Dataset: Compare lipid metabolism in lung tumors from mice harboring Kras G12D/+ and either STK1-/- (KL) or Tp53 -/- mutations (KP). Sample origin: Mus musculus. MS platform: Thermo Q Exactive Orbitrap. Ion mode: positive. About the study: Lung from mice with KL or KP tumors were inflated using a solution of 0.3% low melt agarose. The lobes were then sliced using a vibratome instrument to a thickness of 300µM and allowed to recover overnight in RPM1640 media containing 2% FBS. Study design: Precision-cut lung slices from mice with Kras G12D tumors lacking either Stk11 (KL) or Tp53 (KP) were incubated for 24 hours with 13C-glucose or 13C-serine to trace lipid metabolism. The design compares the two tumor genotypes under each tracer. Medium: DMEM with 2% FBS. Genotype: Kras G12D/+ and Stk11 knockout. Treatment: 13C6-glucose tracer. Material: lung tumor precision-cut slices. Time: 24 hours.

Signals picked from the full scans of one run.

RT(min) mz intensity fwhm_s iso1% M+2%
10.49 857.517 4.1e6 5 44 -
10.49 792.574 2.7e6 10 44 -
10.49 846.548 2.2e6 5 52 12
10.49 877.554 1.8e6 6 43 -
10.49 801.573 1.5e6 19 - -
10.49 860.526 1.1e6 5 47 -
10.49 795.584 6.5e5 6 47 -
10.50 748.548 6.7e6 7 45 6
10.50 886.560 2.0e6 5 62 20
10.50 851.522 2.0e6 5 55 19
10.50 768.547 1.2e6 12 39 -
10.50 869.533 8.5e5 5 51 20
10.50 879.499 7.2e5 6 58 -
10.50 760.585 6.3e5 12 72 -
10.51 927.569 6.9e5 5 60 -
10.51 751.556 6.7e5 6 37 -
10.51 1225.741 6.6e5 7 66 28
10.52 594.449 1.4e6 6 - -
10.52 924.559 9.1e5 5 60 21
10.52 833.516 7.3e5 14 51 -
10.53 776.580 3.8e6 8 44 12
10.53 695.502 8.0e5 4 39 -
10.54 778.523 1.3e6 5 - -
10.54 903.569 9.4e5 6 - -
10.54 879.570 6.2e5 6 62 28
10.55 876.559 1.9e6 6 - -
10.55 717.467 1.7e6 5 38 -
10.55 859.533 1.3e6 6 - -
10.55 779.589 7.1e5 7 47 -
10.55 678.507 6.4e5 4 - -
10.56 695.485 7.0e6 5 37 9
10.56 538.522 4.0e6 5 33 -
10.56 536.515 3.7e6 5 49 -
10.56 534.508 2.8e6 5 - -
10.56 548.555 2.2e6 4 44 -
10.56 532.502 2.0e6 5 - -
10.56 701.506 1.9e6 4 38 14
10.56 535.512 1.8e6 6 - -
10.56 552.569 1.4e6 5 30 -
10.56 544.542 1.2e6 5 - -
